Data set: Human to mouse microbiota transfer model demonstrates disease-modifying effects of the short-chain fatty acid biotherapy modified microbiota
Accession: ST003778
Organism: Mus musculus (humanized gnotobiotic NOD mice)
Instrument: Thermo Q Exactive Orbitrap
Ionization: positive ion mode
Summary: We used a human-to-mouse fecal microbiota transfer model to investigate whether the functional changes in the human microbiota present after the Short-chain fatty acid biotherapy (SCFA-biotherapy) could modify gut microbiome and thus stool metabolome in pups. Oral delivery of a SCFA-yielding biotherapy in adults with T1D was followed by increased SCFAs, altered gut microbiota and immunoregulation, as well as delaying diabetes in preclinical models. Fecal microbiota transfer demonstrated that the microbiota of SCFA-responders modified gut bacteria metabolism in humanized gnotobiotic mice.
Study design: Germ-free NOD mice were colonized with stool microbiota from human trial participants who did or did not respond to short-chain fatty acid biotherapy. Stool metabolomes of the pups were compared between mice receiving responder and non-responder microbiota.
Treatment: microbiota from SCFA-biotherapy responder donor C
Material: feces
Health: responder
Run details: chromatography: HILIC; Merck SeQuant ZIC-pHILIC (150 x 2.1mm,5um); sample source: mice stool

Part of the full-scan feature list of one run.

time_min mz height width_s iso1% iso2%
3.92 358.3017 9.6e5 8 - -
3.94 484.2679 4.8e6 32 24 -
3.94 480.3098 3.1e6 36 - -
3.94 542.3250 2.4e6 40 - -
3.94 268.2275 1.7e6 29 - -
3.94 636.3991 1.4e6 24 - -
3.94 145.1227 1.2e6 17 - -
3.95 533.2964 4.1e6 19 - -
3.95 570.3579 2.8e6 42 - -
3.95 341.2688 2.4e6 47 - -
3.95 525.2721 2.2e6 29 - -
3.95 414.1949 2.1e6 18 - -
3.95 573.2962 2.0e6 44 - -
3.95 363.1653 1.9e6 15 - -
3.95 133.0863 1.4e6 20 - -
3.95 828.5150 1.1e6 34 - -
3.95 696.4333 1.1e6 21 - -
3.95 370.1670 1.1e6 22 - -
3.95 740.4625 9.8e5 16 - -
3.97 151.0969 3.9e6 15 - -
3.97 378.2379 2.9e6 26 - -
3.97 586.2953 2.6e6 45 - -
3.97 253.2167 2.2e6 33 - -
3.97 498.3465 2.2e6 48 - -
3.97 217.1076 1.4e6 20 - -
3.97 398.2746 1.2e6 7 - -
3.97 470.2536 1.2e6 19 - -
3.97 234.1346 1.1e6 11 - -
3.98 225.1897 4.6e6 14 - -
3.98 339.2533 2.7e6 70 - -
3.98 228.1963 2.6e6 23 - -
3.98 633.3531 2.1e6 33 48 -
3.98 433.2857 1.0e6 35 - -
4.00 478.2934 4.6e6 39 - -
4.00 561.2921 2.7e6 29 36 -
4.00 392.2186 2.4e6 38 - -
4.00 532.3145 1.9e6 44 - -
4.00 666.4586 1.8e6 70 - -
4.00 482.3242 1.8e6 34 - -
4.00 436.2448 1.5e6 39 - -
4.00 508.3371 1.3e6 35 - -
4.00 265.1808 9.9e5 23 - -
4.01 523.3602 5.1e6 54 - -
4.01 380.1914 3.2e6 17 - -
4.01 525.3761 2.5e6 39 - -
4.01 412.2702 2.0e6 49 - -
4.01 309.2794 1.4e6 67 - -
4.03 163.1333 3.5e6 16 - -
4.03 247.1544 1.3e6 29 - -
4.03 510.3544 1.3e6 33 - -
4.03 400.1793 9.9e5 14 - -
4.04 264.1811 2.5e6 33 - -
4.04 289.2378 2.3e6 21 - -
4.04 412.1795 2.3e6 23 - -
4.04 479.2960 1.5e6 33 - -
4.04 424.2817 1.2e6 34 - -
4.04 180.1599 1.1e6 11 - -
4.04 285.2985 1.0e6 28 - -
4.04 89.0598 9.9e5 14 - -
4.06 344.2564 3.7e6 30 - -
4.06 408.3117 3.3e6 24 35 -
4.06 438.2977 1.8e6 17 - -
4.06 418.2333 9.7e5 11 - -
4.07 323.2586 2.3e6 58 - -
4.07 233.1323 2.0e6 21 - -
4.07 249.1489 1.4e6 65 - -
4.07 291.2688 1.1e6 45 - -
4.09 234.1488 2.9e6 40 - -
4.09 304.2850 1.9e6 28 - -
4.09 534.3001 1.7e6 21 - -
4.09 353.2325 1.4e6 53 - -
4.09 334.2674 1.4e6 18 - -
4.09 439.3227 1.1e6 6 - -
4.09 333.2066 1.1e6 53 - -
4.09 464.2402 1.0e6 25 - -
4.09 467.3926 9.6e5 14 - -
4.10 893.5628 1.4e6 19 - -
4.10 483.3645 1.3e6 43 - -
4.10 608.3866 1.3e6 22 - -
4.10 415.2908 1.0e6 12 - -
4.12 325.2506 1.1e6 6 - -
4.13 414.2601 1.4e6 23 - -
4.13 503.2875 1.2e6 21 - -
4.13 368.2438 1.1e6 9 - -
4.13 345.1836 1.0e6 45 - -
4.13 379.1686 1.0e6 8 - -
4.13 181.1228 1.0e6 52 - -
4.13 251.1854 9.9e5 13 - -
4.15 841.4816 1.8e6 20 - -
4.15 289.2936 1.8e6 52 - -
4.15 343.2846 1.6e6 50 - -
4.15 564.3589 1.0e6 19 - -
4.15 335.2584 9.7e5 22 - -
4.16 422.3100 5.3e6 33 22 -
4.16 316.3213 3.7e6 60 - -
4.16 544.3410 2.2e6 48 - -
4.16 374.2297 1.7e6 23 - -
4.16 575.3082 1.7e6 45 - -
4.16 149.1329 9.8e5 31 - -
4.18 445.2344 3.6e6 26 37 -
4.18 478.2559 2.7e6 29 - -
4.18 459.3829 2.2e6 58 - -
4.18 349.1790 1.9e6 23 - -
4.18 395.2432 1.1e6 23 - -
4.18 508.3701 1.0e6 72 - -
4.19 213.1491 1.5e6 57 - -
4.19 210.1130 1.2e6 16 - -
4.21 482.3610 4.2e6 45 - -
4.21 359.2792 1.7e6 35 - -
4.21 423.3297 1.6e6 19 - -
4.21 429.2054 1.3e6 49 - -
4.22 531.3124 5.1e6 48 - -
4.22 346.2588 4.8e6 38 - -
4.22 492.2353 3.2e6 41 - -
4.22 283.2826 2.1e6 70 - -
4.22 364.2232 1.5e6 10 - -
4.22 480.3455 1.4e6 41 - -
4.22 335.2220 1.3e6 65 - -
4.22 414.3220 1.2e6 65 - -
4.22 340.2580 1.2e6 9 - -
4.22 479.2586 1.1e6 20 - -
4.22 879.5495 1.1e6 14 - -
4.22 119.0859 1.0e6 53 - -
4.22 223.1697 1.0e6 18 - -
4.22 223.0970 1.0e6 10 - -
4.22 309.1601 9.9e5 18 - -
4.24 441.2023 2.9e6 38 - -
4.24 494.3232 1.5e6 48 - -
4.24 476.3071 1.3e6 23 - -
4.24 555.3125 1.2e6 23 - -
4.24 519.3302 1.1e6 19 - -
4.24 133.1014 9.6e5 25 - -
4.25 423.3620 2.9e6 64 - -
4.25 244.1910 1.4e6 19 - -
4.25 396.2126 1.1e6 46 - -
4.27 256.2640 3.7e6 70 - -
4.27 652.3642 3.5e6 35 - -
4.27 427.2662 2.6e6 32 - -
4.27 442.2830 2.1e6 41 - -
4.27 870.5215 1.1e6 11 - -
4.27 425.3415 1.0e6 12 - -
4.28 376.2239 2.2e6 34 - -
4.28 680.5176 2.0e6 24 - -
4.28 355.2484 1.7e6 48 - -
4.28 325.1524 1.3e6 36 - -
4.28 452.2760 1.3e6 23 - -
4.28 295.1910 1.1e6 24 - -
4.28 361.1760 9.6e5 11 - -
4.30 439.3576 2.7e6 46 34 -
4.30 567.3190 2.1e6 21 - -
4.30 505.2669 1.8e6 40 - -
4.30 347.2621 1.5e6 41 - -
4.30 539.2857 1.1e6 23 - -
4.31 330.2394 2.1e6 26 - -
4.31 410.2912 2.0e6 29 - -
4.31 553.2957 1.6e6 24 - -
4.33 399.1953 1.3e6 23 - -
4.33 351.2165 1.2e6 44 - -
4.33 432.2815 1.1e6 17 - -
4.33 503.3376 9.9e5 30 - -
4.33 378.3122 9.8e5 5 - -
4.33 436.3075 9.8e5 5 - -
4.33 399.3266 9.6e5 14 - -
4.34 411.3296 2.5e6 32 - -
4.34 361.2951 2.2e6 33 - -
4.34 325.2741 2.1e6 70 - -
4.34 410.2544 1.3e6 31 - -
4.34 494.3526 1.3e6 26 - -
4.34 289.2529 1.1e6 35 - -
4.34 407.2794 1.1e6 34 - -
4.34 624.4493 1.1e6 36 - -
4.34 493.2374 1.0e6 37 - -
4.34 653.3672 9.6e5 10 - -
4.36 335.1628 2.8e6 29 - -
4.36 955.5691 2.6e6 29 - -
4.36 969.5849 1.8e6 29 - -
4.36 475.3784 1.5e6 24 - -
4.36 487.3427 1.3e6 52 - -
4.36 373.2585 1.2e6 19 - -
4.37 413.1750 2.6e6 24 - -
4.37 385.2134 1.4e6 11 - -
4.40 1048.6202 2.0e6 25 - -
4.40 360.2138 1.9e6 29 - -
4.40 797.4682 1.5e6 37 - -
4.40 358.2971 1.3e6 12 - -
4.40 331.2480 1.3e6 66 - -
4.40 377.2315 1.3e6 63 - -
4.40 370.2338 1.2e6 18 - -
4.40 350.2078 1.2e6 7 - -
4.40 384.1852 1.1e6 11 - -
4.42 305.1871 3.3e6 26 - -
4.42 180.1023 2.7e6 26 - -
4.42 457.3350 2.5e6 27 - -
4.42 344.2805 2.1e6 27 - -
4.42 412.2433 1.9e6 38 - -
4.42 519.2823 1.8e6 39 - -
4.42 359.2224 1.7e6 50 - -
4.42 956.5724 1.4e6 28 - -
4.42 476.2400 1.2e6 9 - -
4.42 155.1071 1.1e6 28 - -
